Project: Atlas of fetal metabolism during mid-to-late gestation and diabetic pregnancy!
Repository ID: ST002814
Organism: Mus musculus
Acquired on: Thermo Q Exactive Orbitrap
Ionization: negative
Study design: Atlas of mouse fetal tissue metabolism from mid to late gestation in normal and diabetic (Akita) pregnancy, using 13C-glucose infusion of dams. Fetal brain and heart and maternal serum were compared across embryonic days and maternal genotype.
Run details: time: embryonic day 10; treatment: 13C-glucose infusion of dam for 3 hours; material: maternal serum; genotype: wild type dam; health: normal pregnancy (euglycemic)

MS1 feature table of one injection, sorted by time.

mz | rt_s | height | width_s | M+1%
450.7853 | 1018 | 5.6e5 | 13 | -
306.8659 | 1018 | 5.2e5 | 16 | -
344.8603 | 1018 | 5.0e5 | 13 | -
244.9301 | 1018 | 4.5e5 | 16 | -
269.8789 | 1018 | 4.2e5 | 16 | -
204.9446 | 1018 | 3.8e5 | 16 | -
116.9253 | 1018 | 2.7e5 | 9 | -
366.8670 | 1018 | 2.6e5 | 13 | -
158.9485 | 1018 | 2.6e5 | 19 | -
309.8710 | 1018 | 2.5e5 | 13 | -
181.9457 | 1018 | 1.8e5 | 19 | -
163.9351 | 1018 | 1.3e5 | 13 | -
72.9743 | 1018 | 1.2e5 | 13 | -
180.9504 | 1018 | 1.1e5 | 16 | -
216.9294 | 1018 | 1.0e5 | 19 | -
504.7795 | 1021 | 5.6e5 | 13 | -
466.7590 | 1021 | 5.6e5 | 13 | -
400.7878 | 1021 | 5.6e5 | 13 | -
482.7332 | 1021 | 5.2e5 | 13 | -
542.7351 | 1021 | 4.2e5 | 13 | -
360.8342 | 1021 | 3.7e5 | 13 | -
444.7774 | 1021 | 3.6e5 | 13 | -
406.8215 | 1021 | 3.4e5 | 13 | -
203.9068 | 1021 | 3.4e5 | 16 | -
602.6723 | 1021 | 3.4e5 | 10 | -
284.8841 | 1021 | 3.1e5 | 16 | -
98.9469 | 1021 | 2.9e5 | 13 | -
224.8820 | 1021 | 2.0e5 | 13 | -
72.9609 | 1021 | 1.8e5 | 13 | -
325.8447 | 1021 | 1.7e5 | 13 | -
182.9035 | 1021 | 1.6e5 | 19 | -
160.9397 | 1021 | 1.5e5 | 20 | -
522.7269 | 1021 | 1.3e5 | 13 | -
240.8945 | 1021 | 1.2e5 | 16 | -
580.6909 | 1024 | 5.3e5 | 13 | -
416.7616 | 1024 | 5.0e5 | 16 | -
460.7513 | 1024 | 4.9e5 | 16 | -
285.8526 | 1024 | 4.8e5 | 16 | -
522.7511 | 1024 | 3.6e5 | 13 | -
376.8081 | 1024 | 3.2e5 | 16 | -
618.6460 | 1024 | 2.7e5 | 10 | -
560.7071 | 1024 | 2.6e5 | 13 | -
582.6894 | 1024 | 2.6e5 | 13 | -
160.9247 | 1024 | 2.5e5 | 23 | -
116.9402 | 1024 | 2.4e5 | 13 | -
642.6912 | 1024 | 2.3e5 | 10 | -
536.7010 | 1024 | 2.0e5 | 13 | -
194.9062 | 1024 | 2.0e5 | 16 | -
384.8400 | 1024 | 2.0e5 | 13 | -
604.7350 | 1024 | 1.8e5 | 13 | -
341.8184 | 1024 | 1.7e5 | 13 | -
202.9000 | 1024 | 1.6e5 | 20 | -
154.9069 | 1024 | 1.6e5 | 13 | -
680.6468 | 1024 | 1.6e5 | 13 | -
620.6444 | 1024 | 1.6e5 | 10 | -
362.7936 | 1024 | 1.5e5 | 10 | -
482.7976 | 1024 | 1.2e5 | 13 | -
220.7972 | 1024 | 1.1e5 | 19 | -
644.6896 | 1024 | 1.1e5 | 13 | -
324.8379 | 1024 | 8.9e4 | 16 | -
130.9735 | 1024 | 6.5e4 | 23 | -
301.8265 | 1027 | 5.6e5 | 16 | -
360.8602 | 1027 | 5.2e5 | 16 | -
498.7071 | 1027 | 5.1e5 | 16 | -
558.7089 | 1027 | 4.9e5 | 13 | -
620.7091 | 1027 | 4.2e5 | 13 | -
596.6645 | 1027 | 4.2e5 | 13 | -
498.7715 | 1027 | 4.1e5 | 16 | -
432.7355 | 1027 | 3.6e5 | 13 | -
141.9719 | 1027 | 3.4e5 | 23 | -
340.8114 | 1027 | 3.4e5 | 16 | -
658.6650 | 1027 | 3.2e5 | 13 | -
392.7820 | 1027 | 2.8e5 | 16 | -
97.9822 | 1027 | 2.8e5 | 29 | -
598.6629 | 1027 | 2.5e5 | 13 | -
598.7272 | 1027 | 2.4e5 | 16 | -
696.6210 | 1027 | 2.2e5 | 16 | -
159.9636 | 1027 | 1.9e5 | 20 | -
660.6632 | 1027 | 1.9e5 | 13 | -
280.8485 | 1027 | 1.8e5 | 16 | -
296.8220 | 1027 | 1.7e5 | 16 | -
357.7925 | 1027 | 1.7e5 | 13 | -
622.7075 | 1027 | 1.6e5 | 13 | -
303.8246 | 1027 | 1.5e5 | 13 | -
736.6386 | 1027 | 1.4e5 | 17 | -
197.9197 | 1027 | 1.4e5 | 16 | -
100.9630 | 1027 | 1.4e5 | 20 | -
310.8368 | 1027 | 1.4e5 | 13 | -
179.9090 | 1027 | 1.4e5 | 20 | -
196.9244 | 1027 | 1.4e5 | 20 | -
219.8807 | 1027 | 1.3e5 | 17 | -
720.6650 | 1027 | 1.3e5 | 13 | -
159.0048 | 1027 | 1.3e5 | 29 | -
362.8581 | 1027 | 1.2e5 | 13 | -
834.5310 | 1027 | 1.2e5 | 10 | -
158.9099 | 1027 | 1.0e5 | 20 | -
182.9090 | 1027 | 1.0e5 | 23 | -
636.6191 | 1027 | 1.0e5 | 13 | -
772.5319 | 1027 | 1.0e5 | 10 | -
302.8559 | 1027 | 9.8e4 | 17 | -
